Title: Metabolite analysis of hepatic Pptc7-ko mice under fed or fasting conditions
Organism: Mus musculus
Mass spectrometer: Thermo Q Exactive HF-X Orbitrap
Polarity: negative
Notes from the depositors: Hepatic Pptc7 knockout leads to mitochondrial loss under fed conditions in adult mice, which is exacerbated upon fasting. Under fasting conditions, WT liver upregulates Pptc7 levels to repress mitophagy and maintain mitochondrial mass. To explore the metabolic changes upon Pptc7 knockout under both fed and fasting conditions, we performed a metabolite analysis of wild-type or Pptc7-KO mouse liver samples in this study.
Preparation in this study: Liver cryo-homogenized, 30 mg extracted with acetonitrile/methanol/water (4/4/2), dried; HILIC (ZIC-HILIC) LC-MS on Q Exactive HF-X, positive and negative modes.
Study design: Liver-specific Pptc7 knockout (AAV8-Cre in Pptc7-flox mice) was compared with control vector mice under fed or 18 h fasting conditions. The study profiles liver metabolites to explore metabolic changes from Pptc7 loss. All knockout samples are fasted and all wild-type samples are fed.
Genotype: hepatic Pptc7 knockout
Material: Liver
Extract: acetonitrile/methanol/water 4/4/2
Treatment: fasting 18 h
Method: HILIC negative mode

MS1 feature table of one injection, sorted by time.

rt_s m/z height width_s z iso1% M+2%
905 173.1070 5.6e5 5 - - -
907 84.9501 1.5e6 13 - - -
908 96.9686 1.7e6 4 - - -
909 140.9853 1.1e6 14 - - -
909 154.9658 7.8e5 9 - - -
909 172.9158 6.3e5 8 - - -
911 96.9686 1.6e6 3 - - -
912 136.9349 5.4e5 9 - - -
912 156.9432 1.1e6 421 - - -
914 96.9686 1.7e6 11 - - -
914 103.0390 1.5e6 35 - - -
915 124.0063 9.2e5 26 - - -
916 140.9852 1.1e6 10 - - -
916 154.8759 1.0e6 3 - - -
916 76.9689 1.0e6 32 - - -
916 172.8098 8.6e5 3 - - -
916 155.1279 5.4e5 3 - - -
917 84.9501 1.4e6 8 - - -
919 237.9500 1.5e6 538 - - -
919 373.8972 1.4e6 349 - - -
919 547.8629 1.0e6 280 - - -
919 470.8847 8.7e5 111 - - -
919 155.0373 7.7e5 4 - - -
919 471.8821 7.3e5 259 - - -
920 315.9268 2.9e6 515 - - -
920 84.9501 1.6e6 8 - - -
921 172.9978 6.4e5 4 - - -
924 120.0373 8.2e5 10 - - -
924 155.1244 9.3e5 7 - - -
924 173.1029 8.0e5 7 - - -
926 154.8755 1.3e6 7 - - -
927 140.9073 6.1e5 7 - - -
927 155.0357 7.3e5 16 - - -
928 134.0462 5.5e5 26 - - -
929 172.8095 1.1e6 7 - - -
929 173.0003 5.6e5 17 - - -
930 155.9460 1.7e6 488 - - -
930 84.9501 1.5e6 24 - - -
930 76.9689 9.5e5 5 - - -
931 140.9853 1.2e6 15 - - -
931 154.9653 7.6e5 35 - - -
931 143.0213 5.7e5 6 - - -
934 76.9689 9.2e5 13 - - -
934 172.9160 6.2e5 35 - - -
934 155.0378 6.7e5 26 - - -
936 393.9040 1.6e6 478 - - -
936 414.8212 8.0e5 295 - - -
941 469.8853 3.2e6 411 - - -
945 140.9852 1.1e6 10 - - -
948 124.0063 7.4e5 32 - - -
952 155.1248 7.8e5 6 - - -
952 173.1032 6.7e5 10 - - -
952 172.9977 6.4e5 11 - - -
953 352.8571 1.8e6 406 - - -
953 364.8890 1.7e6 435 - - -
953 234.9285 1.6e6 424 - - -
953 413.8241 1.0e6 276 - - -
957 96.9686 1.5e6 32 - - -
957 76.9689 1.0e6 19 - - -
959 84.9501 1.4e6 14 - - -
959 95.9791 1.2e6 202 - - -
959 155.0364 7.0e5 9 - - -
960 294.8879 4.6e6 447 - - -
960 431.8348 3.6e6 363 - - -
960 412.8245 3.5e6 381 - - -
960 432.8320 2.6e6 326 1 27 -
960 288.9088 2.4e6 453 - - -
960 551.7687 1.9e6 321 - - -
960 373.8640 1.2e6 326 - - -
960 630.7443 1.1e6 174 - - -
960 688.7132 9.9e5 213 - - -
960 451.8746 8.3e5 247 - - -
960 88.0394 5.7e5 100 - - -
960 140.9853 1.3e6 14 - - -
960 154.9665 7.4e5 17 - - -
961 172.9166 6.4e5 19 - - -
964 172.9991 6.2e5 17 - - -
965 76.9689 1.1e6 61 - - -
965 136.9902 2.3e6 54 - - -
965 629.7460 1.3e6 227 - - -
965 140.9852 1.2e6 5 - - -
966 313.8977 1.1e6 362 - - -
966 474.8406 6.7e5 19 - - -
966 134.0462 5.3e5 28 - - -
969 492.7990 7.2e5 224 - - -
973 550.7691 4.4e6 307 - - -
973 509.8122 2.8e6 319 - - -
973 628.7464 2.4e6 303 - - -
973 490.8019 2.2e6 326 1 47 -
973 366.8856 8.2e5 330 - - -
973 172.9144 5.7e5 6 - - -
974 96.9686 1.3e6 161 - - -
975 155.1246 9.9e5 3 - - -
975 173.1030 7.9e5 3 - - -
975 154.8753 1.1e6 3 - - -
975 172.8091 9.2e5 3 - - -
976 91.0291 1.2e6 75 - - -
976 155.1282 5.8e5 4 - - -
977 75.0077 6.0e5 97 - - -
977 155.0375 6.6e5 13 - - -
979 155.0353 8.1e5 20 - - -
979 101.0234 5.8e5 74 - - -
980 172.9995 7.0e5 27 - - -
980 196.9018 5.6e5 390 - - -
983 140.9852 1.2e6 4 - - -
985 172.9968 5.5e5 10 - - -
987 84.9501 1.6e6 38 - - -
987 154.9651 7.8e5 6 - - -
987 172.9146 6.4e5 12 - - -
987 101.0234 5.7e5 21 - - -
988 210.9311 4.2e6 484 - - -
988 209.9336 1.2e6 457 - - -
988 140.9853 1.2e6 10 - - -
990 136.9902 2.3e6 22 - - -
991 154.8752 1.0e6 5 - - -
991 155.1246 7.5e5 5 - - -
992 91.0291 1.1e6 16 - - -
993 136.9902 2.3e6 8 - - -
993 103.0390 1.4e6 63 - - -
995 95.9791 1.3e6 70 - - -
995 136.9349 5.9e5 85 - - -
998 310.9560 2.3e6 411 - - -
998 75.0077 5.3e5 22 - - -
1000 140.9852 1.2e6 4 - - -
1002 287.9113 8.8e5 423 - - -
1002 140.9853 1.1e6 4 - - -
1002 211.9306 5.8e5 50 - - -
1003 136.9902 2.3e6 5 - - -
1006 136.9903 2.3e6 13 - - -
1009 295.8872 6.9e5 315 - - -
1010 84.9501 1.4e6 6 - - -
1010 172.9972 6.3e5 11 - - -
1011 103.0390 1.4e6 6 - - -
1012 155.0375 7.4e5 11 - - -
1015 140.9853 1.2e6 11 - - -
1015 154.9653 8.3e5 9 - - -
1017 136.9349 5.8e5 23 - - -
1017 553.7656 5.5e5 178 - - -
1019 552.7666 1.6e6 300 - - -
1019 103.0390 1.3e6 7 - - -
1019 140.9853 1.2e6 4 - - -
1019 337.8979 5.7e5 32 - - -
1020 155.1247 1.2e6 5 - - -
1020 173.1032 9.0e5 5 - - -
1020 141.1235 5.3e5 5 - - -
1024 140.9853 1.2e6 5 - - -
1024 136.9903 2.3e6 12 - - -
1025 91.0291 1.1e6 23 - - -
1025 124.0064 1.1e6 47 - - -
1027 235.9207 9.9e5 410 - - -
1027 155.1250 1.4e6 3 - - -
1027 173.1035 1.2e6 3 - - -
1027 154.9644 7.7e5 19 - - -
1027 233.1532 6.7e5 5 - - -
1027 141.1237 6.7e5 3 - - -
1028 172.9160 6.3e5 43 - - -
1028 140.9852 1.3e6 3 - - -
1029 448.8459 3.3e6 344 - - -
1029 233.9777 2.6e6 494 1 25 -
1029 293.9450 2.3e6 477 - - -
1029 510.8099 2.2e6 321 - - -
1029 103.0390 1.3e6 11 - - -
1031 155.0351 8.0e5 15 - - -
1032 76.9689 9.8e5 13 - - -
1032 91.0291 8.7e5 3 - - -
1033 374.8619 5.3e5 148 - - -
1035 154.9664 7.6e5 16 - - -
1036 172.9978 6.8e5 24 - - -
1036 136.9349 5.4e5 16 - - -
1037 319.0632 8.0e5 7 - - -
1038 227.1008 1.4e6 7 1 13 -
1038 241.0857 8.1e5 7 - - -
1039 154.8755 1.3e6 4 - - -
1039 213.0851 9.8e5 9 - - -
1039 155.1281 6.3e5 6 - - -
1039 172.9138 5.7e5 11 - - -
1041 76.9689 9.4e5 21 - - -
1041 75.0077 6.2e5 114 - - -
1042 140.9852 1.3e6 14 - - -
1044 175.9535 6.3e5 459 - - -
1044 274.8796 1.3e6 451 - - -
1044 511.8091 6.8e5 260 - - -
1045 120.0373 1.0e6 168 - - -
1045 136.9902 2.5e6 16 - - -
1045 95.9791 1.4e6 50 - - -
1045 140.9852 1.2e6 3 - - -
1047 91.0291 1.1e6 29 - - -
1048 154.9673 6.7e5 5 - - -
1050 174.9607 2.2e6 515 - - -
1050 154.8757 1.5e6 7 - - -
1050 155.1246 1.4e6 2 - - -
1050 172.8092 1.3e6 2 - - -
1050 173.1030 1.2e6 2 - - -
1050 140.9071 7.9e5 2 - - -
1050 141.1234 7.3e5 2 - - -
1050 232.6930 7.0e5 2 - - -
1050 124.0006 6.7e5 227 - - -
1050 233.1525 6.5e5 3 - - -
1051 155.0369 8.4e5 14 - - -
1054 140.9853 1.2e6 6 - - -
